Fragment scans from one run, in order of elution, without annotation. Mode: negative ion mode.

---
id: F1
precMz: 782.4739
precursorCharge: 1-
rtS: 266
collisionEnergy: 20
mzs: [43.000,59.016,81.032,85.006,96.958,113.022,122.968,153.093,196.176,224.843,247.046,256.208,283.268,284.266,288.115,296.990,326.187,329.955,371.799,396.337,416.256,467.102,514.013,525.342,542.363,553.373,618.084,640.355,659.177,660.448,678.499,702.145,719.526,726.487,732.578,756.337]
intensities: [32,36,35,38,47,39,42,45,34,36,35,63,85,32,47,100,41,70,51,38,35,54,79,40,46,52,62,33,45,57,64,39,75,33,33,33]

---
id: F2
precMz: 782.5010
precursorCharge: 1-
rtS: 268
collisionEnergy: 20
mzs: [53.053,61.988,85.008,137.064,139.040,141.055,149.974,163.075,169.908,180.089,199.078,223.020,251.092,253.095,282.136,328.163,358.339,365.193,379.430,439.217,451.433,483.205,525.350,564.976,572.138,583.213,597.464,598.994,640.873,643.436,672.646,708.976,722.427,723.922,739.233,745.919]
intensities: [25,35,60,32,64,63,27,55,16,36,34,33,39,19,23,91,18,100,20,34,29,32,17,49,23,52,18,35,66,19,26,21,47,18,23,39]

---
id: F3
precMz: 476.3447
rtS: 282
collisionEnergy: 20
mzs: [59.014,143.992,265.955,297.180,311.853,312.087,347.366,392.982,399.281]
intensities: [100,3,4,5,5,3,4,5,5]

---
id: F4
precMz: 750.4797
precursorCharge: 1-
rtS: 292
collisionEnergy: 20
mzs: [61.987,126.925,207.010,210.220,214.028,223.019,241.199,259.169,283.258,316.213,331.186,345.671,353.902,364.131,368.213,427.706,437.841,443.114,504.892,506.228,546.920,552.926,598.806,633.863,654.479,670.178,672.481,673.491,692.189,706.969,750.480]
intensities: [57,23,23,16,13,12,13,17,65,7,36,10,4,44,21,40,36,9,23,18,19,29,15,35,15,25,38,33,22,22,100]

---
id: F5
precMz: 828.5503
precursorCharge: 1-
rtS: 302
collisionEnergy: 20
mzs: [61.988,82.955,84.012,84.101,85.006,89.022,118.924,130.941,144.071,195.001,209.106,210.187,268.199,298.778,306.210,324.117,337.815,343.756,379.928,382.160,423.057,439.479,480.307,492.916,498.464,522.956,621.874,732.334,746.888,751.304,760.262,760.492,766.330,809.434,810.486,821.157]
intensities: [59,82,100,45,50,55,55,90,33,24,40,33,29,27,22,32,53,33,46,23,35,41,51,19,97,37,21,42,29,31,22,32,19,44,38,24]

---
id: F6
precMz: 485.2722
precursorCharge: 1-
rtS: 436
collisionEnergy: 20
mzs: [47.958,51.068,78.877,79.105,83.069,85.012,100.934,116.928,123.048,141.017,165.838,223.023,263.705,292.104,293.246,308.256,310.867,320.922,321.236,335.905,337.236,338.035,367.721,391.214,410.907,425.654,449.275,465.249,465.420,467.267]
intensities: [4,3,15,7,20,10,100,85,17,31,25,8,18,27,21,19,9,19,17,4,23,58,10,9,6,17,7,7,18,16]

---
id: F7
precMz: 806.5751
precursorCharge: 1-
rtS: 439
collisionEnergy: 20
mzs: [78.873,78.959,107.099,169.880,170.143,297.216,306.908,310.230,349.806,367.821,373.412,393.451,453.299,478.911,480.329,495.543,543.959,567.237,607.984,614.401,644.618,662.733,682.469,693.965,694.249,748.550,765.968,766.561,768.504,780.311,785.981,786.566,787.646,789.092,792.940,803.526]
intensities: [8,36,22,47,33,29,10,9,22,7,27,28,24,19,26,29,17,24,16,16,6,6,18,15,11,31,17,100,15,13,9,12,13,11,7,23]

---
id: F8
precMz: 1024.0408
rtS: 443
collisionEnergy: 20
mzs: [46.972,90.127,102.976,111.844,129.969,163.084,231.086,245.918,260.105,285.015,299.729,333.682,413.165,439.771,443.941,469.945,470.412,506.651,531.989,581.955,603.957,637.344,693.974,709.938,768.987,770.770,802.443,827.986,859.658,879.433,994.634,1003.453,1003.915,1004.466,1011.823,1024.050]
intensities: [15,24,100,9,5,10,9,9,19,7,6,19,14,11,7,97,9,7,22,53,63,23,28,20,13,17,12,37,6,9,9,15,14,11,8,6]

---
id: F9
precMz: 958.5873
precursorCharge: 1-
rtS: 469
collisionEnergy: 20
mzs: [135.964,145.054,161.954,168.886,226.267,232.972,280.997,288.124,290.130,425.983,471.867,478.823,612.645,631.181,636.432,680.502,713.832,740.150,749.789,771.252,785.981,805.981,812.489,838.765,873.148,876.591,890.058,893.043,898.508,898.569,898.631,899.578,900.069,900.352,926.702,949.950]
intensities: [10,15,21,19,5,17,18,6,7,13,17,7,6,7,7,12,8,6,19,18,10,18,6,11,11,70,10,6,7,100,17,20,9,6,5,20]

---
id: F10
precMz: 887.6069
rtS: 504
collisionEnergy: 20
mzs: [44.016,130.068,141.016,142.957,146.009,150.008,161.102,246.016,260.072,300.900,304.910,323.360,324.029,382.385,393.175,399.421,440.128,459.242,499.232,513.757,535.777,551.229,593.911,684.732,723.820,741.399,772.417,784.307,805.568,827.471,871.413,882.485,887.611]
intensities: [10,8,46,8,1,5,9,5,3,9,8,7,9,1,6,2,4,3,8,13,4,10,3,6,12,4,2,2,6,2,2,3,100]

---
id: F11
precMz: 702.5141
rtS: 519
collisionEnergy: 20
mzs: [73.917,112.846,112.986,125.002,133.989,144.100,157.048,196.825,208.980,253.214,267.232,269.247,281.248,294.308,312.333,316.838,372.320,375.024,397.812,406.159,414.868,437.280,444.849,474.142,521.648,525.693,532.086,541.142,553.234,574.592,621.042,643.409,659.195,664.183,692.318,702.510]
intensities: [10,11,23,25,8,13,26,22,8,17,14,13,23,4,3,11,17,20,5,24,35,7,10,10,11,28,27,20,9,10,9,10,11,7,8,100]

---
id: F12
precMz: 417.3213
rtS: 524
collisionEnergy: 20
mzs: [59.014,93.132,94.855,104.064,106.030,113.978,116.970,160.054,171.029,245.014,266.812,295.121,312.124,380.239,392.012,397.140,413.496,417.322]
intensities: [100,6,17,7,4,10,44,3,27,10,15,11,13,13,4,7,9,5]

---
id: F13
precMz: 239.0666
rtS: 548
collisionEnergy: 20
mzs: [50.042,57.034,83.929,109.104,179.107,239.065]
intensities: [8,50,11,34,7,100]

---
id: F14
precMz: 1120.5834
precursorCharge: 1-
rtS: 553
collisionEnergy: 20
mzs: [43.924,142.019,223.019,265.814,293.061,305.020,305.047,322.267,342.417,353.782,358.056,384.351,387.026,387.463,388.031,400.470,426.722,442.171,482.701,491.090,495.079,527.998,548.581,584.456,585.464,626.041,732.417,741.371,819.802,862.184,997.474,1016.484,1018.413,1036.693,1060.797,1078.846]
intensities: [11,8,41,15,18,100,15,12,9,24,25,24,95,15,16,15,27,18,13,13,20,9,12,24,10,25,7,9,9,7,14,7,19,16,10,19]

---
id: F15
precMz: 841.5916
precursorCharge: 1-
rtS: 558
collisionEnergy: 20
mzs: [53.899,58.022,68.995,82.015,112.985,113.989,197.024,216.967,277.185,300.195,322.180,338.988,379.685,436.672,463.886,491.290,516.452,582.903,583.188,708.911,726.591,748.554,786.654,802.584,810.558]
intensities: [4,5,14,5,100,10,4,6,30,3,4,9,4,5,4,4,4,9,3,8,7,4,6,5,4]

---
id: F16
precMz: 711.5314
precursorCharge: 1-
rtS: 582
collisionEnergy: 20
mzs: [124.843,141.092,148.023,164.095,181.140,222.963,246.780,266.937,281.245,281.698,282.249,321.220,325.187,347.011,359.183,379.258,424.936,429.277,447.092,447.501,451.854,470.518,527.984,540.083,555.014,587.370,610.411,629.280,692.566,711.531]
intensities: [9,16,12,10,5,10,16,7,100,14,25,24,26,44,26,11,12,7,10,5,13,8,27,8,4,4,14,8,26,87]

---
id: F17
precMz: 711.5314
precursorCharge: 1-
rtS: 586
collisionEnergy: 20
mzs: [83.092,116.973,132.926,159.981,171.134,183.095,207.923,226.942,272.895,278.036,281.247,297.072,331.142,341.219,345.385,354.707,421.734,436.802,447.286,517.486,524.888,526.601,535.965,549.078,551.367,554.317,583.943,607.041,608.189,609.269,629.960,644.300,696.457,709.022,711.532]
intensities: [5,20,6,9,27,8,9,6,11,14,53,6,15,22,10,3,9,13,28,19,21,12,4,19,9,17,13,16,7,9,5,17,12,20,100]

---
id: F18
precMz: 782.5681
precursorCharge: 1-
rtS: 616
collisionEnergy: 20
mzs: [67.048,81.983,84.011,96.050,143.971,148.175,179.057,209.774,295.011,309.278,320.287,341.093,350.712,375.761,435.394,437.253,440.419,442.368,497.246,571.075,606.040,618.921,631.609,659.507,670.044,681.534,684.705,695.306,711.142,723.212,726.974,729.177,763.858,782.572]
intensities: [6,6,19,13,15,6,27,7,6,89,25,13,5,6,8,11,6,7,15,7,11,17,29,4,10,12,14,29,5,4,11,7,18,100]

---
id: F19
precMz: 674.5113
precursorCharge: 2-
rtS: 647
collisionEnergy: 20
mzs: [62.101,129.977,141.017,221.898,235.598,255.233,265.006,266.284,305.001,308.952,347.009,384.016,419.731,428.900,429.017,436.280,448.478,471.468,509.502,510.868,510.970,511.049,537.385,580.146,592.946,671.998,674.511,737.478,786.595,862.580,864.573,946.494,1008.534,1072.782,1191.991,1230.730]
intensities: [12,8,20,16,10,100,19,11,16,24,78,20,8,7,33,36,18,7,13,18,9,12,10,8,11,8,82,9,13,16,11,14,24,8,11,13]

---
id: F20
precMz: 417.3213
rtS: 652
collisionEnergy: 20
mzs: [41.003,52.947,59.014,89.025,94.957,145.820,146.851,165.977,243.076,276.901,282.878,329.091,333.011,353.325,370.158,403.740]
intensities: [4,22,100,16,3,5,4,5,3,29,5,10,30,13,17,12]

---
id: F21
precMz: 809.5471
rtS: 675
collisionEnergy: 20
mzs: [85.029,94.072,97.129,101.021,112.982,179.051,192.225,196.036,281.246,282.251,316.702,356.141,369.296,369.695,395.770,398.117,417.051,417.492,443.873,479.271,589.026,609.559,668.255,706.470,726.545,727.545,727.770,728.211,728.549,728.868,746.185,771.619,772.629,801.174,803.989,809.548]
intensities: [9,16,13,10,12,8,8,19,48,24,6,63,10,8,9,10,10,11,9,6,18,8,6,8,19,100,7,5,28,7,7,18,12,11,8,97]

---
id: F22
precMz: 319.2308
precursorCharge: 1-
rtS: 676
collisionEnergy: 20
mzs: [71.082,79.957,106.886,109.974,116.939,119.076,168.168,177.015,192.244,305.158,319.230]
intensities: [12,37,3,8,3,5,7,7,13,6,100]

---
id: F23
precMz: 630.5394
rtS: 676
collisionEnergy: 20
mzs: [42.998,61.989,63.992,96.876,179.097,242.908,243.233,257.177,264.976,325.990,352.254,376.205,393.982,418.210,427.476,447.485,510.821,529.078,547.253,548.873,561.326,586.370,590.528,592.527,593.531,595.492,615.994]
intensities: [7,100,37,5,5,4,4,7,6,11,4,6,7,3,6,5,5,3,5,7,7,8,19,35,7,8,4]

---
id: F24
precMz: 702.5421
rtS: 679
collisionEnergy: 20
mzs: [42.951,127.015,137.026,138.030,163.057,193.957,209.787,255.230,269.224,271.126,281.248,283.265,306.374,322.760,332.094,356.349,361.834,390.981,420.265,423.420,433.961,460.917,501.314,528.046,543.303,585.901,593.276,597.991,622.530,702.545]
intensities: [2,4,11,7,8,19,6,5,3,9,53,10,13,2,8,2,4,5,5,6,3,3,3,5,4,9,2,4,11,100]

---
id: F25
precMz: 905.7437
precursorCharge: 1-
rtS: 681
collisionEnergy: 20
mzs: [59.013,61.990,112.986,134.018,141.015,143.992,150.997,280.900,292.063,298.716,320.274,337.736,339.201,339.293,339.324,340.202,341.158,394.760,459.234,466.103,556.500,565.541,566.655,600.007,656.682,679.540,697.653,704.390,741.310,742.885,764.328,768.245,784.511,824.546,871.834,887.582]
intensities: [6,15,13,10,36,77,6,10,5,4,14,16,100,10,15,71,13,7,15,9,4,8,14,11,5,6,8,7,10,16,14,4,12,9,11,15]

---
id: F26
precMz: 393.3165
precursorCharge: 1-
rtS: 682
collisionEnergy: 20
mzs: [62.008,64.005,65.004,110.098,125.827,215.095,233.916,243.988,259.775,276.026,283.263,290.011,291.143,293.871,311.167,312.824,331.781,386.029]
intensities: [49,15,100,6,5,10,13,9,25,11,25,3,23,13,59,28,5,35]

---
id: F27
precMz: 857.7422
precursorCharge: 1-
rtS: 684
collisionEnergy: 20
mzs: [59.013,71.014,85.028,89.024,96.958,205.254,236.101,242.195,285.179,291.201,292.202,293.180,341.292,437.493,617.568,694.516,743.008,796.629,797.632,798.634,822.638,827.841,839.589]
intensities: [3,4,5,8,5,8,7,6,4,25,18,7,4,5,4,3,9,10,100,8,6,4,4]

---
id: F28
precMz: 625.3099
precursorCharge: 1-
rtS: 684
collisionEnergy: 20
mzs: [59.014,308.295,564.536,565.540]
intensities: [21,3,24,100]

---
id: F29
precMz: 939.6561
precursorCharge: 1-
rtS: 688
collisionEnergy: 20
mzs: [59.014,103.099,116.973,131.011,141.015,150.055,151.019,158.957,180.930,199.907,211.089,237.866,245.918,263.034,270.127,277.191,342.764,357.931,421.447,442.332,453.948,469.941,471.265,491.950,581.960,649.188,677.984,693.968,714.075,715.972,716.138,797.627,805.987,819.615,852.376,879.646]
intensities: [11,4,6,13,7,7,9,4,6,6,4,5,6,5,4,5,4,100,5,4,8,66,5,48,71,7,7,39,4,28,4,11,7,33,4,22]

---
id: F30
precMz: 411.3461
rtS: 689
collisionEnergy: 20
mzs: [69.035,83.050,93.073,99.102,111.081,113.023,125.099,125.853,144.067,155.071,165.833,173.121,182.893,187.133,213.182,215.205,233.168,248.190,251.844,283.029,319.318,326.994,335.214,337.247,339.318,367.363,391.241,393.339]
intensities: [39,70,10,32,40,27,100,11,17,41,9,18,17,64,64,28,48,23,5,17,12,32,16,7,17,7,19,25]

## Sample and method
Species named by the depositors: Mesocricetus auratus
MS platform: Agilent 6545 QTOF
Sample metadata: material: Brain; chromatography: Reversed phase; Agilent InfinityLab Poroshell 120 EC-C18 (100 x 3mm,2.7um)
Dataset: Advanced Lipidomics Using UHPLC-ESI-QTOF-MS/MS Reveals Novel Lipids in Hibernating Syrian Hamsters
